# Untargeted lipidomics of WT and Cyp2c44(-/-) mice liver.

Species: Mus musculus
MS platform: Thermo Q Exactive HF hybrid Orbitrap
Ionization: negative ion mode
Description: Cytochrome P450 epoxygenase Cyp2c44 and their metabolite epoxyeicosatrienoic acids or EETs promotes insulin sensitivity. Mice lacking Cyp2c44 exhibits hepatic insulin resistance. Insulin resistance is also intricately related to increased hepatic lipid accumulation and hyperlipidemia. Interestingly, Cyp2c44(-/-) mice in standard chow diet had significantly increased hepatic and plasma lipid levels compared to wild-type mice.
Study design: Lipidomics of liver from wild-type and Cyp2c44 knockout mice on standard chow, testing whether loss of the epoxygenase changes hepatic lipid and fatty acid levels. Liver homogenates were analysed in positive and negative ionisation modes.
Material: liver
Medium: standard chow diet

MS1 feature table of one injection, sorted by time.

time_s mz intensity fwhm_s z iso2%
474 917.5392 1.3e6 6 1 -
474 782.5346 9.2e5 9 1 -
474 772.5148 6.4e5 8 1 -
474 1588.0397 2.8e5 5 1 -
474 727.5167 1.7e5 7 - -
474 271.2280 1.4e5 26 - -
475 790.5022 6.8e5 5 1 29
475 596.4358 4.8e5 6 - -
475 600.4665 3.7e5 6 1 -
475 520.3777 3.0e5 5 - -
475 764.5217 1.4e5 13 - -
476 908.5818 7.7e5 5 1 -
476 776.4882 7.6e5 4 - -
476 754.5039 7.1e5 6 - -
476 595.5307 5.8e5 6 1 -
476 505.4634 4.7e5 4 1 -
476 966.5485 4.4e5 3 - -
476 695.5107 4.2e5 7 1 -
476 669.4953 3.7e5 6 1 -
476 888.5328 3.2e5 3 - -
476 914.5927 2.7e5 4 - -
476 649.5776 2.3e5 6 1 -
476 538.4036 2.0e5 4 - -
476 223.1341 1.3e5 34 - -
476 693.4551 1.2e5 6 - -
478 607.4216 6.3e5 5 1 -
478 509.4916 4.4e5 9 1 -
478 732.4623 2.5e5 6 - -
478 609.5459 2.0e5 11 - -
478 553.4846 2.0e5 6 - -
479 745.5025 7.6e5 6 1 -
479 838.5175 6.1e5 9 1 -
479 814.5196 4.1e5 6 - -
479 842.4352 3.3e5 11 - -
479 206.1371 3.1e5 3 - -
479 854.7221 3.0e5 9 - -
479 849.0033 2.2e5 6 - -
479 206.1433 1.9e5 4 - -
479 764.4873 1.8e5 5 - -
479 1539.0273 1.6e5 5 - -
479 300.9590 1.1e5 9 - -
480 916.5323 8.8e5 9 - -
480 212.1372 5.6e5 6 - -
480 522.3935 4.5e5 4 - -
480 852.5592 4.4e5 4 - -
480 1564.0372 3.8e5 3 - -
480 767.4867 3.5e5 3 - -
480 212.1437 3.4e5 6 - -
480 820.5700 2.9e5 5 - -
480 212.3880 2.8e5 6 - -
480 212.3944 1.7e5 7 - -
480 776.5262 1.3e5 5 - -
481 869.5210 8.4e5 5 1 -
481 647.4523 7.0e5 5 1 15
481 631.4366 2.2e5 5 - -
481 1576.0603 1.3e5 4 - -
482 942.5491 1.0e6 6 1 -
482 864.5351 8.9e5 5 1 -
482 218.6410 8.2e5 6 - -
482 218.6478 5.6e5 6 - -
482 710.4765 5.4e5 7 1 -
482 1599.0659 5.4e5 3 - -
482 575.4321 5.2e5 5 - -
482 218.8917 4.4e5 5 - -
482 218.8985 2.9e5 5 - -
482 581.5516 2.9e5 6 - -
482 647.5976 1.9e5 16 1 -
482 269.2124 1.2e5 33 - -
483 652.4559 1.1e6 6 1 -
483 870.5873 5.1e5 5 - -
483 591.5357 3.6e5 9 1 -
483 679.5151 1.7e5 7 - -
483 649.6120 1.5e5 16 - -
484 812.5480 8.7e5 8 1 -
484 630.4772 5.2e5 9 1 -
484 499.3796 3.0e5 6 - -
484 663.5935 2.2e5 10 - -
484 713.4487 1.6e5 15 - -
484 707.6191 1.4e5 16 1 -
484 705.6397 1.4e5 10 - -
484 793.6573 1.3e5 16 - -
486 551.5051 1.4e6 5 1 -
486 635.5621 9.7e5 8 1 -
486 1564.0391 8.5e5 5 1 90
486 1523.9990 8.2e5 5 - -
486 523.5100 7.8e5 5 1 -
486 828.4801 5.3e5 5 1 -
486 697.4543 4.4e5 5 - -
486 727.4655 2.1e5 6 - -
486 890.5550 1.6e5 5 1 -
486 675.5935 1.5e5 9 1 -
486 761.6261 1.2e5 7 - -
486 703.6248 1.2e5 20 - -
487 797.5354 9.5e5 6 - -
487 1586.0437 9.1e5 3 1 56
487 845.5176 5.7e5 5 - -
487 605.5511 5.7e5 12 1 -
487 855.5022 4.4e5 6 1 -
487 591.4666 4.3e5 5 - -
487 343.2283 4.0e5 8 - -
487 1548.0072 3.6e5 5 - -
487 201.8763 3.2e5 5 - -
487 621.4376 2.9e5 5 1 -
487 818.6932 1.7e5 7 - -
487 735.6518 1.3e5 16 - -
487 751.6463 1.3e5 27 - -
487 665.6080 1.2e5 8 - -
487 593.5507 1.2e5 15 - -
487 559.4720 1.2e5 8 - -
487 779.6403 1.1e5 18 - -
488 1595.0083 6.8e5 4 - -
488 201.6255 6.2e5 5 - -
488 830.5328 5.9e5 5 - -
488 201.6316 4.1e5 5 - -
488 748.4907 4.0e5 7 1 -
488 721.6353 3.0e5 6 1 -
488 808.5440 2.8e5 9 1 -
488 614.4816 2.2e5 5 - -
488 750.6353 1.1e5 11 - -
489 1592.0711 1.3e6 4 1 -
489 607.5674 9.0e5 4 1 -
489 212.6410 5.6e5 4 - -
489 918.5472 4.6e5 6 1 -
489 212.8919 3.1e5 4 - -
489 840.5304 3.0e5 4 - -
489 617.5514 2.9e5 4 1 -
489 834.5659 2.8e5 6 - -
489 300.9638 2.3e5 6 - -
489 926.5919 2.1e5 9 - -
490 1556.0913 8.2e5 4 1 49
490 1543.0582 6.4e5 11 - -
490 425.4006 5.9e5 9 1 -
490 200.1373 3.6e5 6 - -
490 1530.0744 2.4e5 3 - -
490 868.5312 2.4e5 4 - -
490 1554.0710 2.3e5 7 - -
490 669.4512 1.2e5 7 - -
490 200.3939 1.2e5 6 - -
491 823.5510 8.7e5 4 - -
491 206.1372 5.9e5 6 - -
491 814.5193 4.9e5 7 1 -
491 849.5604 4.1e5 5 - -
491 206.1434 4.0e5 4 - -
491 892.5318 3.9e5 4 1 -
491 206.3880 2.8e5 6 - -
491 200.1433 2.5e5 6 - -
491 206.3941 1.9e5 7 - -
491 200.3884 1.6e5 7 - -
492 766.5040 1.1e6 3 - -
492 214.3873 6.0e5 6 - -
492 1516.0388 6.0e5 5 1 -
492 214.6380 3.0e5 6 - -
492 535.5105 2.8e5 6 - -
492 1492.0365 2.3e5 7 1 -
492 925.5047 1.4e5 6 - -
493 768.5183 1.3e6 5 - -
493 214.3807 9.3e5 6 2 -
493 770.5056 8.4e5 3 - -
493 1518.0522 8.1e5 5 1 47
493 602.4826 6.5e5 5 1 -
493 794.5339 6.3e5 6 - -
493 295.2284 5.9e5 6 1 -
493 795.5165 5.6e5 6 - -
493 695.4669 5.6e5 5 1 -
493 214.6315 4.7e5 6 - -
493 220.8844 4.2e5 6 - -
493 1596.0132 3.7e5 3 - -
493 623.5613 3.6e5 6 1 -
493 206.6472 3.2e5 6 - -
493 780.5237 2.6e5 6 - -
493 806.5357 2.3e5 5 - -
493 220.8912 2.3e5 6 - -
493 221.1352 2.3e5 6 - -
493 860.5744 1.9e5 5 - -
493 694.6067 1.4e5 6 1 -
493 221.1417 1.3e5 5 - -
493 566.5241 1.1e5 5 - -
495 796.5154 1.4e6 4 1 -
495 607.5674 1.3e6 4 1 -
495 822.5315 1.1e6 4 - -
495 909.5506 8.5e5 7 1 -
495 206.6411 6.6e5 6 - -
495 816.5316 5.0e5 4 - -
495 671.4685 4.6e5 3 - -
495 439.4160 4.1e5 7 1 -
495 1544.0620 3.5e5 11 - -
495 686.4773 3.3e5 4 1 -
495 663.5940 2.9e5 4 1 -
495 633.5815 1.5e5 17 - -
496 619.5670 1.2e6 3 1 -
496 621.5823 6.2e5 4 - -
496 645.4521 6.1e5 4 1 -
496 637.5756 2.6e5 4 - -
496 895.5375 1.9e5 12 - -
497 850.6578 1.0e6 6 - -
497 850.6374 9.9e5 6 1 -
497 212.6478 6.4e5 9 - -
497 212.8985 3.2e5 9 - -
497 742.5029 1.3e5 5 - -
498 773.5349 8.2e5 7 - -
